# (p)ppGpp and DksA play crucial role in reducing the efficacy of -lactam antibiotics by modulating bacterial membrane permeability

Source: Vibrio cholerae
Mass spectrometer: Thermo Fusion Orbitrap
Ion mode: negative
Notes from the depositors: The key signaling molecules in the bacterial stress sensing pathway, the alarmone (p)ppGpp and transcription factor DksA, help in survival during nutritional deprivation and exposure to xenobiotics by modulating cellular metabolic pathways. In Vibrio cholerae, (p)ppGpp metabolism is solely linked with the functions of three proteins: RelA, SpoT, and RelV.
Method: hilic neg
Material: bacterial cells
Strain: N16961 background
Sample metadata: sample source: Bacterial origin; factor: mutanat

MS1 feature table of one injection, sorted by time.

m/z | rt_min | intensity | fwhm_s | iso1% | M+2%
459.3271 | 19.76 | 1.8e4 | 18 | - | -
468.8104 | 19.76 | 1.2e4 | 85 | - | -
125.9001 | 19.76 | 8.7e3 | 37 | - | -
519.3484 | 19.76 | 6.9e3 | 16 | - | -
688.4930 | 19.76 | 5.1e3 | 11 | - | -
157.0518 | 19.79 | 6.5e3 | 14 | - | -
534.8481 | 19.79 | 6.1e3 | 65 | - | -
194.9058 | 19.79 | 5.4e3 | 48 | - | -
336.8881 | 19.79 | 5.0e3 | 66 | - | -
378.8924 | 19.79 | 4.8e3 | 27 | - | -
136.9414 | 19.79 | 4.7e3 | 18 | - | -
566.7695 | 19.82 | 6.5e3 | 60 | - | -
124.0514 | 19.82 | 5.1e3 | 53 | - | -
432.8154 | 19.84 | 1.2e4 | 71 | - | -
378.8857 | 19.84 | 7.0e3 | 39 | - | -
155.0712 | 19.84 | 4.7e3 | 28 | - | -
94.9804 | 19.87 | 1.9e4 | 142 | - | -
542.7430 | 19.87 | 7.9e3 | 110 | - | -
646.7937 | 19.87 | 6.4e3 | 124 | - | -
580.7380 | 19.87 | 4.8e3 | 55 | - | -
510.8032 | 19.87 | 4.7e3 | 18 | - | -
114.0559 | 19.90 | 4.9e3 | 12 | - | -
256.8821 | 19.93 | 1.0e4 | 98 | - | -
568.7669 | 19.93 | 5.7e3 | 43 | - | -
350.8697 | 19.96 | 1.9e4 | 74 | - | -
336.8365 | 19.96 | 7.0e3 | 85 | - | -
132.0201 | 19.96 | 4.7e3 | 18 | - | -
108.0214 | 19.96 | 4.6e3 | 43 | - | -
133.9496 | 19.96 | 4.6e3 | 21 | - | -
378.2280 | 19.99 | 2.4e4 | 73 | 28 | 42
142.9960 | 19.99 | 9.3e3 | 80 | - | -
514.8187 | 19.99 | 6.0e3 | 74 | - | -
424.8023 | 20.02 | 1.4e4 | 89 | - | -
396.8578 | 20.02 | 6.1e3 | 78 | - | -
470.7898 | 20.02 | 5.9e3 | 50 | - | -
606.7231 | 20.02 | 4.6e3 | 34 | - | -
408.8283 | 20.05 | 1.1e4 | 96 | - | -
410.8262 | 20.05 | 5.7e3 | 34 | - | -
306.8535 | 20.05 | 4.7e3 | 76 | - | -
612.7956 | 20.05 | 4.6e3 | 25 | - | -
558.6908 | 20.05 | 4.6e3 | 74 | - | -
296.8824 | 20.08 | 2.3e4 | 80 | - | -
254.8907 | 20.08 | 8.5e3 | 60 | - | -
530.7926 | 20.08 | 7.3e3 | 60 | - | -
566.7042 | 20.08 | 6.6e3 | 83 | - | -
500.7326 | 20.08 | 5.2e3 | 37 | - | -
238.9109 | 20.08 | 5.0e3 | 28 | - | -
98.9667 | 20.11 | 5.2e4 | 12 | - | -
236.9186 | 20.11 | 1.8e4 | 89 | - | -
522.7794 | 20.11 | 7.9e3 | 48 | - | -
396.8388 | 20.11 | 7.4e3 | 55 | - | -
444.7477 | 20.11 | 6.4e3 | 108 | - | -
622.7500 | 20.11 | 6.3e3 | 60 | - | -
352.8678 | 20.11 | 5.6e3 | 74 | - | -
227.9829 | 20.11 | 5.4e3 | 193 | - | -
116.0796 | 20.14 | 4.7e3 | 27 | - | -
116.9594 | 20.17 | 1.6e4 | 90 | - | -
408.7710 | 20.17 | 1.4e4 | 80 | - | -
468.7922 | 20.17 | 9.0e3 | 78 | - | -
490.7741 | 20.17 | 8.7e3 | 67 | - | -
189.0894 | 20.17 | 5.6e3 | 67 | - | -
434.7948 | 20.17 | 5.4e3 | 67 | - | -
272.8562 | 20.20 | 2.0e4 | 131 | - | -
220.8873 | 20.20 | 1.4e4 | 78 | - | -
492.7718 | 20.20 | 5.7e3 | 76 | - | -
434.8135 | 20.20 | 5.1e3 | 51 | - | -
160.9493 | 20.23 | 2.3e4 | 83 | - | -
506.8054 | 20.23 | 8.3e3 | 73 | - | -
298.8806 | 20.23 | 6.8e3 | 78 | - | -
108.0214 | 20.23 | 6.3e3 | 16 | - | -
298.1565 | 20.23 | 4.6e3 | 28 | - | -
236.8613 | 20.26 | 4.6e4 | 82 | - | -
334.8384 | 20.26 | 2.2e4 | 78 | - | -
310.8513 | 20.26 | 1.6e4 | 96 | - | -
318.8644 | 20.26 | 1.2e4 | 71 | - | -
392.7971 | 20.26 | 9.6e3 | 64 | - | -
416.8413 | 20.26 | 7.9e3 | 67 | - | -
134.9444 | 20.26 | 7.3e3 | 128 | - | -
446.7635 | 20.26 | 6.3e3 | 99 | - | -
354.8412 | 20.26 | 5.3e3 | 92 | - | -
274.8541 | 20.26 | 4.6e3 | 62 | - | -
520.6958 | 20.26 | 4.6e3 | 27 | - | -
270.8588 | 20.29 | 5.0e4 | 124 | - | -
360.3122 | 20.29 | 4.7e4 | 11 | 25 | -
136.8916 | 20.29 | 1.9e4 | 124 | - | -
372.8127 | 20.29 | 1.0e4 | 82 | - | -
426.7940 | 20.29 | 8.9e3 | 121 | - | -
346.2965 | 20.29 | 8.2e3 | 9 | - | -
482.7610 | 20.29 | 8.0e3 | 76 | - | -
604.7254 | 20.29 | 6.0e3 | 59 | - | -
212.8741 | 20.32 | 1.5e4 | 94 | - | -
506.7481 | 20.32 | 8.9e3 | 59 | - | -
540.7456 | 20.32 | 8.6e3 | 110 | - | -
588.7513 | 20.32 | 7.1e3 | 74 | - | -
246.8716 | 20.32 | 5.7e3 | 142 | - | -
582.7352 | 20.32 | 5.6e3 | 27 | - | -
404.7533 | 20.32 | 4.6e3 | 20 | - | -
252.8926 | 20.35 | 3.5e4 | 94 | - | -
386.7815 | 20.35 | 8.5e3 | 28 | - | -
387.2755 | 20.35 | 5.9e3 | 103 | - | -
372.7943 | 20.38 | 6.4e3 | 76 | - | -
214.8713 | 20.38 | 6.0e3 | 92 | - | -
298.8617 | 20.38 | 5.8e3 | 78 | - | -
158.1266 | 20.38 | 4.9e3 | 60 | - | -
328.8229 | 20.41 | 1.5e4 | 85 | - | -
484.7011 | 20.41 | 8.5e3 | 96 | - | -
508.7455 | 20.41 | 7.4e3 | 74 | - | -
144.0664 | 20.41 | 5.3e3 | 14 | - | -
99.0449 | 20.41 | 4.6e3 | 30 | - | -
326.8252 | 20.44 | 2.6e4 | 92 | - | -
336.8177 | 20.44 | 6.5e3 | 62 | - | -
100.9854 | 20.44 | 5.3e3 | 43 | - | -
101.0606 | 20.47 | 4.8e4 | 57 | - | -
116.9723 | 20.47 | 4.8e4 | 115 | - | -
370.8150 | 20.47 | 1.8e4 | 94 | - | -
328.8174 | 20.47 | 1.7e4 | 110 | - | -
238.8594 | 20.47 | 1.2e4 | 55 | - | -
274.8355 | 20.47 | 9.5e3 | 90 | - | -
466.7296 | 20.47 | 6.9e3 | 66 | - | -
484.7585 | 20.47 | 6.7e3 | 74 | - | -
524.7717 | 20.47 | 6.6e3 | 34 | - | -
230.8453 | 20.50 | 1.4e4 | 98 | - | -
410.7687 | 20.50 | 9.7e3 | 53 | - | -
426.8005 | 20.50 | 7.9e3 | 64 | - | -
116.9782 | 20.50 | 5.9e3 | 55 | - | -
225.1860 | 20.50 | 5.1e3 | 18 | - | -
446.7451 | 20.52 | 6.6e3 | 101 | - | -
542.7252 | 20.52 | 5.6e3 | 51 | - | -
134.9255 | 20.55 | 4.1e4 | 133 | - | -
330.8148 | 20.55 | 1.4e4 | 115 | - | -
294.8199 | 20.55 | 9.7e3 | 74 | - | -
135.8946 | 20.55 | 7.7e3 | 112 | - | -
468.7271 | 20.55 | 6.3e3 | 96 | - | -
125.9001 | 20.55 | 4.9e3 | 12 | - | -
196.9833 | 20.55 | 4.7e3 | 59 | - | -
312.7915 | 20.58 | 9.9e3 | 78 | - | -
458.7998 | 20.58 | 7.9e3 | 99 | - | -
476.6879 | 20.58 | 7.1e3 | 53 | - | -
444.7659 | 20.61 | 1.5e4 | 110 | - | -
262.8456 | 20.61 | 1.3e4 | 131 | - | -
564.7069 | 20.61 | 6.7e3 | 64 | - | -
520.6957 | 20.61 | 5.5e3 | 64 | - | -
518.6983 | 20.64 | 9.8e3 | 89 | - | -
312.8488 | 20.64 | 8.0e3 | 83 | - | -
212.9573 | 20.67 | 9.2e3 | 74 | - | -
418.7814 | 20.67 | 6.1e3 | 89 | - | -
386.7240 | 20.70 | 7.3e3 | 87 | - | -
516.7011 | 20.70 | 7.1e3 | 137 | - | -
374.9855 | 20.70 | 5.8e3 | 30 | - | -
500.7267 | 20.70 | 4.7e3 | 32 | - | -
225.1860 | 20.70 | 4.7e3 | 11 | - | -
272.8381 | 20.73 | 1.9e4 | 101 | - | -
400.7578 | 20.73 | 1.2e4 | 98 | - | -
444.8232 | 20.73 | 6.4e3 | 143 | - | -
394.7947 | 20.73 | 6.0e3 | 67 | - | -
360.7394 | 20.73 | 5.9e3 | 89 | - | -
544.7225 | 20.73 | 5.7e3 | 94 | - | -
430.7893 | 20.73 | 4.7e3 | 43 | - | -
384.7839 | 20.76 | 8.7e3 | 122 | - | -
490.8574 | 20.76 | 5.3e3 | 20 | - | -
215.0099 | 20.76 | 5.0e3 | 27 | - | -
582.7350 | 20.76 | 4.6e3 | 12 | - | -
640.6373 | 20.76 | 4.5e3 | 25 | - | -
246.8143 | 20.79 | 4.3e4 | 115 | - | -
344.7913 | 20.79 | 2.8e4 | 137 | - | -
257.2399 | 20.79 | 6.5e3 | 55 | - | -
434.7553 | 20.79 | 6.0e3 | 154 | - | -
592.6312 | 20.79 | 6.0e3 | 96 | - | -
442.7685 | 20.82 | 1.5e4 | 108 | - | -
346.7706 | 20.82 | 1.2e4 | 90 | - | -
582.6781 | 20.82 | 6.3e3 | 101 | - | -
556.6363 | 20.82 | 5.1e3 | 46 | - | -
556.6935 | 20.82 | 4.7e3 | 25 | - | -
228.8481 | 20.85 | 3.5e4 | 96 | - | -
159.9652 | 20.85 | 2.0e4 | 117 | - | -
288.8040 | 20.85 | 8.9e3 | 58 | - | -
482.7036 | 20.85 | 8.6e3 | 71 | - | -
520.6778 | 20.85 | 7.7e3 | 112 | - | -
498.7351 | 20.85 | 7.5e3 | 92 | - | -
157.0518 | 20.85 | 6.2e3 | 80 | - | -
161.9445 | 20.88 | 1.4e4 | 112 | - | -
232.8374 | 20.88 | 1.4e4 | 92 | - | -
580.6807 | 20.88 | 6.6e3 | 80 | - | -
159.9922 | 20.88 | 5.9e3 | 124 | - | -
136.9414 | 20.88 | 5.6e3 | 48 | - | -
151.0399 | 20.88 | 5.5e3 | 27 | - | -
306.7756 | 20.88 | 5.2e3 | 71 | - | -
160.9681 | 20.88 | 4.7e3 | 87 | - | -
98.9667 | 20.91 | 5.2e4 | 21 | - | -
346.7887 | 20.91 | 2.4e4 | 124 | - | -
304.7781 | 20.91 | 1.5e4 | 92 | - | -
250.8090 | 20.91 | 1.1e4 | 71 | - | -
402.7560 | 20.91 | 1.1e4 | 89 | - | -
384.7266 | 20.91 | 7.1e3 | 78 | - | -
474.6905 | 20.91 | 6.8e3 | 96 | - | -
100.9644 | 20.91 | 5.3e3 | 133 | - | -
504.7218 | 20.91 | 4.6e3 | 67 | - | -
90.9357 | 20.94 | 2.1e4 | 113 | - | -
310.7939 | 20.94 | 1.9e4 | 90 | - | -
304.7730 | 20.94 | 1.3e4 | 103 | - | -
